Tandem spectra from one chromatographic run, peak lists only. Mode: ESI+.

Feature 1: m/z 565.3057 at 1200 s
341.300|1.000
155.008|0.837
98.983|0.125
95.084|0.095
225.012|0.094
109.100|0.071
193.098|0.053
123.115|0.046
109.027|0.045
267.264|0.043
97.100|0.041
133.084|0.040
281.037|0.038
427.334|0.038
111.115|0.031
565.312|0.024
243.023|0.022

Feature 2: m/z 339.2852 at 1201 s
339.284|1.000
121.099|0.195
135.115|0.180
95.084|0.179
109.100|0.141
97.100|0.138
149.130|0.096
111.115|0.076
265.249|0.065
107.084|0.061
123.115|0.058
247.238|0.053
93.069|0.052
163.146|0.044
139.110|0.038
111.079|0.035
97.064|0.032
125.094|0.028

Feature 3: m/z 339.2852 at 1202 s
321.303|1.000
265.241|0.839
247.262|0.462
139.162|0.145
279.244|0.135
261.246|0.128
135.121|0.121
322.191|0.112
137.100|0.105
297.131|0.100
149.112|0.088
191.140|0.079
153.101|0.079
163.120|0.072
307.267|0.067
267.260|0.055
167.173|0.055
330.720|0.053

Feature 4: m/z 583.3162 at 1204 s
155.008|1.000
341.300|0.575
527.091|0.197
98.983|0.096
471.125|0.093
95.084|0.085
109.100|0.078
97.100|0.071
317.057|0.069
219.173|0.064
433.112|0.056
109.027|0.051
502.275|0.051
434.918|0.045
525.262|0.045
451.814|0.044
321.997|0.043
482.730|0.043

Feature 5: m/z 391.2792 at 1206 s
149.000|1.000
279.137|0.916
113.108|0.395
261.091|0.239
373.340|0.193
167.004|0.153
350.056|0.071
331.272|0.050
333.175|0.037
260.084|0.034
233.207|0.031
345.339|0.026
355.413|0.025
348.344|0.021

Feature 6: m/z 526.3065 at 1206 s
133.084|1.000
106.048|0.697
104.106|0.580
341.300|0.578
184.070|0.453
177.109|0.258
327.196|0.230
185.074|0.157
483.239|0.136
186.075|0.122
167.977|0.080
155.008|0.077
415.215|0.070
467.245|0.063
385.268|0.063
120.964|0.061
164.006|0.058
283.172|0.056

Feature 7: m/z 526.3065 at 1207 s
508.296|1.000
509.375|0.379
327.146|0.236
341.261|0.200
421.315|0.059

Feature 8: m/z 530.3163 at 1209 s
389.300|1.000
95.084|0.176
121.100|0.162
93.069|0.156
107.084|0.133
119.084|0.126
105.069|0.107
133.099|0.098
135.115|0.097
91.053|0.094
109.100|0.093
512.262|0.063
131.084|0.062
358.306|0.062
147.115|0.061
201.109|0.056
284.262|0.050
145.099|0.049

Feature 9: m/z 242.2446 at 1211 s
224.195|1.000
225.111|0.475
207.125|0.464
128.120|0.432
200.089|0.406
197.961|0.253
143.039|0.217
123.113|0.160
179.029|0.160
196.185|0.117
199.222|0.096
84.102|0.088
210.143|0.087
186.208|0.061

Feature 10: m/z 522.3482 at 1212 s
184.070|1.000
104.106|0.411
522.347|0.153
504.337|0.076
339.284|0.022
258.106|0.022

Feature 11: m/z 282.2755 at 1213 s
264.258|1.000
252.213|0.985
265.229|0.619
211.178|0.169
247.241|0.089
95.091|0.072
135.076|0.063
222.095|0.042
107.077|0.036
121.090|0.033
238.266|0.024
236.188|0.022
235.230|0.021

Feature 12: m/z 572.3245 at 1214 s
146.980|1.000
367.279|0.461
467.246|0.227
184.071|0.062
445.265|0.051
513.251|0.050
504.337|0.041
389.261|0.037

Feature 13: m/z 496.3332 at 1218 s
184.070|1.000
104.106|0.494
496.332|0.206
285.170|0.126
286.173|0.110
267.159|0.097
478.322|0.091
268.163|0.089
313.270|0.027
258.107|0.022

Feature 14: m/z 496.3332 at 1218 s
478.355|1.000
184.020|0.261
268.135|0.195
267.133|0.183
479.276|0.034

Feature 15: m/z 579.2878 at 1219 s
441.348|1.000
391.005|0.387
519.298|0.346
409.111|0.152
520.300|0.151
147.115|0.149
433.147|0.118
523.095|0.107
465.173|0.093
117.009|0.081
217.015|0.081
327.035|0.072
377.083|0.071
387.186|0.071
331.125|0.069
279.013|0.056
309.024|0.054
197.057|0.052

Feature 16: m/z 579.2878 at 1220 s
465.163|1.000
441.444|0.352
519.443|0.214
523.222|0.193
521.313|0.192
561.326|0.096
520.301|0.082
549.295|0.076
391.084|0.074
409.120|0.067
562.271|0.049
560.571|0.032
385.308|0.027
467.162|0.026
571.162|0.024
362.397|0.024
216.987|0.022
335.272|0.022

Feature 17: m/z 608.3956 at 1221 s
591.465|1.000
576.458|0.874
578.396|0.651
184.068|0.494
590.390|0.408
463.365|0.351
572.153|0.322
462.275|0.315
550.243|0.314
552.265|0.271
476.446|0.264
521.350|0.221
523.461|0.206
519.131|0.174
546.385|0.173
558.139|0.132
429.320|0.129
436.202|0.127

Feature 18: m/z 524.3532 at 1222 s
184.071|1.000
104.106|0.206
185.074|0.167
186.075|0.108
167.977|0.076
105.109|0.062
524.356|0.061
463.214|0.043
506.344|0.043
273.176|0.040
185.988|0.036
481.223|0.036
274.180|0.032
124.998|0.022

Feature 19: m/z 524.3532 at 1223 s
506.351|1.000
184.013|0.400
507.425|0.137
463.327|0.080
339.298|0.068
185.040|0.065
186.087|0.041
504.427|0.033
273.188|0.028
274.187|0.023

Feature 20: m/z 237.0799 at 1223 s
116.966|1.000
195.033|0.926
134.977|0.118
152.987|0.030

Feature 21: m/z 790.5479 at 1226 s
605.580|1.000
772.568|0.161
773.577|0.095
273.176|0.074
591.450|0.070
731.742|0.059
552.954|0.042
692.607|0.041
761.620|0.041
780.638|0.040
716.387|0.039
361.385|0.038
746.712|0.035
729.253|0.034
587.233|0.032
740.543|0.030
730.459|0.030
478.423|0.029

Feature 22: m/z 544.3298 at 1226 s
485.257|1.000
104.106|0.527
146.980|0.168
339.285|0.091
544.330|0.051
488.159|0.023

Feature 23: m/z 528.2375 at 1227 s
111.115|1.000
97.100|0.986
283.259|0.715
201.109|0.604
125.131|0.545
195.208|0.466
139.146|0.195
95.048|0.153
133.084|0.114
106.048|0.114
343.305|0.097
104.106|0.092
107.047|0.071
387.284|0.069
95.084|0.063
193.191|0.063
353.212|0.061
528.238|0.044

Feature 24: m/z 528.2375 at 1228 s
353.172|1.000
511.247|0.632
510.374|0.446
195.175|0.437
283.148|0.171
201.137|0.065
297.195|0.055
125.151|0.054
343.389|0.042
387.214|0.040
352.089|0.038
329.333|0.032
139.126|0.031
269.127|0.030
289.246|0.029
519.904|0.027
447.312|0.026
508.381|0.024

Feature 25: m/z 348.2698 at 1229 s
330.279|1.000
331.160|0.658
206.117|0.394
288.252|0.314
155.061|0.313
172.130|0.262
305.231|0.256
245.174|0.219
135.931|0.199
158.089|0.198
176.195|0.197
190.068|0.175
141.139|0.159
260.962|0.149
188.175|0.147
268.258|0.141
346.213|0.139
340.261|0.127

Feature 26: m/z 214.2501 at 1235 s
157.973|1.000
196.145|0.330
197.118|0.282
157.088|0.233
114.087|0.170
186.024|0.114
154.166|0.111
155.097|0.086
156.128|0.082
172.078|0.082
159.041|0.051
144.036|0.035
99.099|0.035
187.134|0.029
152.881|0.026
161.194|0.023

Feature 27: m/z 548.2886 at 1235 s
461.257|1.000
184.070|0.508
548.287|0.379
207.995|0.303
443.246|0.251
341.300|0.225
120.964|0.034
189.985|0.034
530.278|0.030
282.030|0.026
381.291|0.025

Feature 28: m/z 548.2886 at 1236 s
443.254|1.000
461.285|0.763
530.323|0.716
184.028|0.161
207.947|0.136
513.358|0.094
531.400|0.087
539.853|0.037
462.319|0.036
444.248|0.035
463.212|0.030

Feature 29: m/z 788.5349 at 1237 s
603.697|1.000
771.615|0.531
770.600|0.364
184.060|0.277
556.406|0.216
685.278|0.211
758.519|0.180
560.494|0.172
729.644|0.163
297.350|0.117
684.519|0.110
782.875|0.108
736.326|0.106
618.479|0.103
690.727|0.095
291.295|0.091
744.415|0.088
517.970|0.087

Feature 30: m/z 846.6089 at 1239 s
661.702|1.000
828.479|0.174
759.735|0.107
829.204|0.081
562.283|0.072
761.092|0.064
788.699|0.060
403.203|0.049
457.412|0.039
659.906|0.038
605.739|0.038
506.440|0.033
796.621|0.032
573.167|0.030
429.146|0.029
652.432|0.027
697.635|0.027
395.210|0.027

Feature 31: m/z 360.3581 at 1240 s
360.358|1.000
119.084|0.822
240.265|0.351
136.110|0.020

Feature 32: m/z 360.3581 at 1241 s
360.359|1.000
240.220|0.566
119.061|0.212
242.213|0.048
342.249|0.024
241.029|0.013

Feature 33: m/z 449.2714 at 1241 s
117.068|1.000
255.134|0.584
117.008|0.329
91.053|0.226
243.015|0.222
193.098|0.189
147.018|0.122
165.029|0.077
115.053|0.061
213.004|0.056
409.780|0.047
175.012|0.043
179.044|0.036
275.021|0.032
417.156|0.032
361.088|0.032
197.054|0.030
104.991|0.027

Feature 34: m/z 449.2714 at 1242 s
255.082|1.000
242.957|0.654
393.202|0.499
431.201|0.479
417.254|0.163
389.278|0.102
432.352|0.073
404.935|0.072
365.124|0.069
239.159|0.052
391.195|0.051
407.076|0.044
347.336|0.042
353.260|0.042
307.165|0.041
420.373|0.040
440.860|0.039
421.260|0.037

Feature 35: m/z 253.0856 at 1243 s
229.920|1.000
168.982|0.486
108.925|0.368
95.084|0.314
239.915|0.264
116.966|0.241
109.100|0.197
195.033|0.150
132.961|0.103
123.115|0.097
235.200|0.096
192.999|0.085
211.908|0.074
150.954|0.069
196.167|0.063
137.130|0.047
97.100|0.047
126.935|0.040

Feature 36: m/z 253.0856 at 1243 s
210.947|1.000
235.137|0.996
195.117|0.907
193.025|0.345
217.170|0.342
175.020|0.133
236.223|0.131
168.886|0.128
165.210|0.114
207.208|0.111
179.184|0.080
197.095|0.076
123.090|0.072
151.084|0.071
176.999|0.062
141.144|0.049
137.075|0.041
225.229|0.039

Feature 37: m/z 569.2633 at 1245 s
551.470|1.000
552.526|0.792
483.349|0.690
465.232|0.583
509.397|0.250
511.334|0.190
561.160|0.114
283.352|0.105
550.447|0.100
533.572|0.091
484.233|0.076
507.484|0.066
512.261|0.051
327.129|0.050
523.474|0.050
437.372|0.046
524.801|0.045
553.154|0.045

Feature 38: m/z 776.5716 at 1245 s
184.070|1.000
399.073|0.326
312.003|0.306
330.014|0.229
185.073|0.120
612.684|0.067
155.024|0.053
132.063|0.053
140.832|0.053
161.004|0.052
456.533|0.052
668.608|0.052
213.234|0.048
571.431|0.047
129.095|0.046
395.018|0.046

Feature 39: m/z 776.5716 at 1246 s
591.672|1.000
758.544|0.287
759.725|0.217
465.194|0.179
732.509|0.147
492.572|0.142
424.236|0.141
664.299|0.112
600.462|0.110
644.276|0.096
730.421|0.080
185.084|0.079
767.547|0.078
312.033|0.073
415.187|0.067
741.609|0.067
665.239|0.067
720.991|0.066

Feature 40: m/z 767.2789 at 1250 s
433.113|1.000
767.278|0.861
399.072|0.530
415.103|0.239
417.082|0.063
359.042|0.030
443.108|0.021

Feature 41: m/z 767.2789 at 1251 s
415.055|1.000
399.152|0.228
359.016|0.036
432.954|0.028

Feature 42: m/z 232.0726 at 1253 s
214.169|1.000
215.182|0.649
172.069|0.307
106.059|0.226
157.932|0.212
124.133|0.168
174.177|0.141
228.032|0.117
204.083|0.116
189.849|0.110
161.045|0.109
128.077|0.104
197.072|0.056
99.014|0.056

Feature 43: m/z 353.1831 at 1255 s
335.276|1.000
297.156|0.967
215.042|0.755
83.103|0.747
158.999|0.628
336.219|0.316
211.090|0.303
281.153|0.280
293.073|0.258
317.238|0.208
223.070|0.166
165.143|0.097
279.164|0.080
233.239|0.073
147.044|0.067
315.208|0.060
247.153|0.060
265.151|0.059

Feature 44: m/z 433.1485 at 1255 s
433.148|1.000
244.994|0.171
98.983|0.143
377.086|0.131
147.115|0.100
321.024|0.083
223.048|0.040
279.110|0.038
215.140|0.037
210.947|0.024
208.950|0.022
271.201|0.019
159.078|0.019
163.013|0.014
189.161|0.011
161.130|0.010
226.983|0.010
151.013|0.010

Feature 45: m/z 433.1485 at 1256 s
377.060|1.000
320.951|0.495
335.136|0.425
279.052|0.329
244.948|0.134
322.898|0.127
215.076|0.117
222.971|0.076
271.143|0.070
415.231|0.039
159.013|0.030
205.086|0.022
313.209|0.021
210.952|0.020
193.072|0.020

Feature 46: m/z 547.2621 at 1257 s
530.450|1.000
529.356|0.740
491.292|0.696
490.299|0.244
504.293|0.142
489.305|0.138
538.164|0.137
503.090|0.114
506.171|0.103
487.416|0.093
511.547|0.090
539.042|0.084
461.293|0.076
459.440|0.075
395.387|0.070
488.282|0.070
523.991|0.069
519.285|0.068

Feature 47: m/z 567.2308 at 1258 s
184.070|1.000
429.310|0.076
185.075|0.071
509.270|0.063
104.105|0.058
506.156|0.050
145.144|0.039
107.144|0.036
140.179|0.033
105.012|0.028

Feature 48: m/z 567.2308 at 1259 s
509.380|1.000
549.510|0.822
522.333|0.595
184.131|0.505
550.311|0.503
548.779|0.398
507.409|0.289
531.370|0.169
421.359|0.166
435.380|0.165
504.416|0.164
489.455|0.158
482.369|0.139
551.092|0.136
538.365|0.123
342.750|0.122
495.186|0.120
523.343|0.119

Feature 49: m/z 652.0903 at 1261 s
184.070|1.000
143.068|0.378
115.074|0.198
171.063|0.090
133.084|0.087
477.311|0.060
121.062|0.042
552.411|0.031
211.089|0.031
365.182|0.027
268.190|0.027
441.229|0.026
141.046|0.026
127.171|0.026
560.489|0.026
540.785|0.025
410.093|0.024
268.101|0.024

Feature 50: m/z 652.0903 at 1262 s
635.087|1.000
634.400|0.131
170.970|0.110
633.448|0.038
184.049|0.020

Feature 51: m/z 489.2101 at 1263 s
377.086|1.000
321.024|0.644
489.209|0.329
433.148|0.200
147.018|0.163
165.029|0.055
117.008|0.047
241.059|0.027
175.013|0.022

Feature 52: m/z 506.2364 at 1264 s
365.300|1.000
250.249|0.823
104.106|0.484
167.977|0.417
184.070|0.334
463.211|0.195
377.084|0.137
108.044|0.133
185.076|0.098
422.815|0.089
481.441|0.086
260.263|0.085
249.742|0.077
192.924|0.077
205.762|0.073
168.917|0.072
392.414|0.072
120.834|0.072

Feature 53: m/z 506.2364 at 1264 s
489.153|1.000
365.374|0.338
433.203|0.100
250.281|0.100
487.881|0.040
446.352|0.031
489.839|0.028
498.132|0.025

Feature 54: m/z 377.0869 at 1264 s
321.025|1.000
377.087|0.798
147.019|0.507
165.029|0.173
223.049|0.126
241.059|0.102
175.013|0.094
117.009|0.052
244.994|0.036
254.978|0.025
91.053|0.025

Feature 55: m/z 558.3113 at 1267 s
417.294|1.000
119.084|0.182
133.099|0.147
105.068|0.134
91.053|0.132
93.069|0.129
95.084|0.125
121.099|0.106
107.084|0.093
203.176|0.080
358.305|0.080
131.084|0.074
147.115|0.069
103.038|0.061
135.115|0.060
117.068|0.055
109.100|0.054
145.099|0.053

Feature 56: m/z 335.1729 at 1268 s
335.172|1.000
243.171|0.136
279.110|0.091
271.201|0.062
295.141|0.043
215.140|0.028
223.048|0.024
317.292|0.018
277.131|0.012
269.185|0.011
193.038|0.010
159.078|0.008
213.160|0.008
281.126|0.008
123.115|0.007
109.100|0.006
95.085|0.005
291.264|0.005

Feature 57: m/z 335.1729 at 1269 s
279.052|1.000
243.228|0.377
271.167|0.317
223.065|0.132
277.078|0.131
317.288|0.087
281.215|0.078
213.148|0.063
205.071|0.050
193.031|0.044
215.158|0.036
253.131|0.024
269.163|0.023
305.234|0.020

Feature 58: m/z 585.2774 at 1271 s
97.075|1.000
499.200|0.072
438.872|0.032
548.443|0.032
201.191|0.031
481.847|0.030
444.205|0.026

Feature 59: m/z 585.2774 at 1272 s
567.535|1.000
568.502|0.399
556.346|0.119
499.176|0.103
527.305|0.098
525.362|0.097
577.375|0.082
465.282|0.073
371.335|0.073
576.726|0.072
575.819|0.068
566.553|0.065
503.423|0.064
481.195|0.063
440.364|0.053
559.415|0.052
541.637|0.052
301.196|0.051

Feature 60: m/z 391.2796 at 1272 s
279.004|1.000
373.212|0.781
333.352|0.193
331.064|0.189
149.058|0.173
273.251|0.149
335.012|0.097
295.064|0.094
345.248|0.081
354.373|0.076
178.976|0.069
307.077|0.067
193.130|0.063
305.116|0.057
131.160|0.057
267.164|0.056
237.103|0.055
167.038|0.053

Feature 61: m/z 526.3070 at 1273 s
341.300|1.000
106.048|0.802
133.084|0.735
177.110|0.174
155.008|0.149
327.196|0.082
354.295|0.057
170.151|0.052
339.294|0.045
97.100|0.044
173.018|0.043
239.146|0.032
184.070|0.028
221.135|0.028
283.175|0.025
267.264|0.024
526.303|0.024
111.116|0.022

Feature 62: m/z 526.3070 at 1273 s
509.419|1.000
508.327|0.936
341.259|0.177
421.304|0.059
327.238|0.047

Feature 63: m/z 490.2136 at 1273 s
435.153|1.000
379.091|0.917
378.089|0.493
323.029|0.439
322.027|0.330
434.151|0.307
147.019|0.205
117.008|0.204
321.024|0.166
184.070|0.124
118.012|0.102
148.022|0.089
349.082|0.087
377.086|0.073
415.289|0.046
405.144|0.043
119.012|0.042
411.732|0.040

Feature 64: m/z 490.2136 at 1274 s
435.174|1.000
434.210|0.254
379.143|0.253
378.098|0.182
473.229|0.065
475.095|0.045
433.174|0.028
474.022|0.024

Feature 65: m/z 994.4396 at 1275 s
976.329|1.000
731.691|0.975
936.394|0.773
908.738|0.697
949.728|0.633
933.429|0.473
502.251|0.438
909.497|0.430
978.064|0.392
795.545|0.348
729.893|0.336
906.066|0.332
477.243|0.282
735.397|0.272
710.311|0.258
889.221|0.250
233.203|0.239
950.664|0.236

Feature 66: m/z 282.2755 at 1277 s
264.296|1.000
265.193|0.870
211.248|0.174
247.289|0.152
222.217|0.117
135.123|0.064
194.837|0.041
193.198|0.039
184.195|0.035
237.283|0.035
107.080|0.028
226.262|0.026
208.163|0.024
139.126|0.023
191.057|0.023
82.040|0.022

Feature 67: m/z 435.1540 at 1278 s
435.153|1.000
98.983|0.165
379.092|0.105
246.998|0.070
244.994|0.067
224.976|0.054
147.115|0.047
245.997|0.045
323.029|0.045
210.947|0.036
148.118|0.033
378.090|0.032
322.028|0.028
281.116|0.018
149.121|0.015
223.047|0.011
225.054|0.010
212.943|0.010

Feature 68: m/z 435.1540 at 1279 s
379.056|1.000
322.924|0.739
337.161|0.348
378.075|0.284
320.917|0.251
324.864|0.169
335.196|0.161
417.265|0.159
321.986|0.102
228.972|0.100
281.175|0.091
377.176|0.050
210.873|0.050
245.137|0.045
279.128|0.044
225.085|0.043
280.139|0.040
323.976|0.036

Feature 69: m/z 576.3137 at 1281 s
531.321|1.000
433.145|0.958
559.408|0.668
183.966|0.459
558.478|0.293
541.424|0.120
365.174|0.111
518.375|0.108
411.285|0.097
540.169|0.095
397.276|0.089
568.089|0.086
516.179|0.082
546.903|0.053
532.150|0.049
377.173|0.047
471.453|0.047
557.508|0.046

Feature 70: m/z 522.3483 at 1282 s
184.070|1.000
104.106|0.345
522.347|0.136
504.337|0.069
159.063|0.054
495.068|0.022
364.256|0.021
258.106|0.021

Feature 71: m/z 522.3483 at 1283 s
504.349|1.000
183.990|0.293
364.257|0.147
505.393|0.043
495.053|0.038

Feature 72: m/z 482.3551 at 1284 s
104.106|1.000
482.349|0.521
184.071|0.257
240.096|0.091
181.023|0.077
105.109|0.074
124.998|0.058
241.099|0.054
185.074|0.028

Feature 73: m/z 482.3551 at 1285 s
465.393|1.000
104.066|0.546
482.352|0.355
240.059|0.066
464.371|0.060
241.038|0.046
181.065|0.044
283.235|0.024
184.013|0.024
463.347|0.023

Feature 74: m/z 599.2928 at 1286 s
581.801|1.000
582.560|0.924
514.261|0.765
580.887|0.668
590.757|0.628
539.221|0.522
540.614|0.373
357.100|0.359
541.358|0.300
339.838|0.295
298.135|0.286
441.005|0.267
425.397|0.264
471.857|0.245
517.305|0.221
597.277|0.203
563.284|0.197
223.201|0.196

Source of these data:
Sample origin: Homo sapiens
Instrument: LTQ Orbitrap Velos
Study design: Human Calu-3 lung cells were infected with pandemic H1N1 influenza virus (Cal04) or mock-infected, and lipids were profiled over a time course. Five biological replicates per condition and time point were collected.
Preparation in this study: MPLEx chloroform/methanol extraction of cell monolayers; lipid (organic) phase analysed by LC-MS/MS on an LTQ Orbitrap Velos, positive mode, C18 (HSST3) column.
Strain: Calu-3
Treatment: pandemic H1N1 influenza virus (Cal04)
Extract: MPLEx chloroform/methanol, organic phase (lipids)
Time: 36 h
Material: cultured lung cells, lipid extract
Method: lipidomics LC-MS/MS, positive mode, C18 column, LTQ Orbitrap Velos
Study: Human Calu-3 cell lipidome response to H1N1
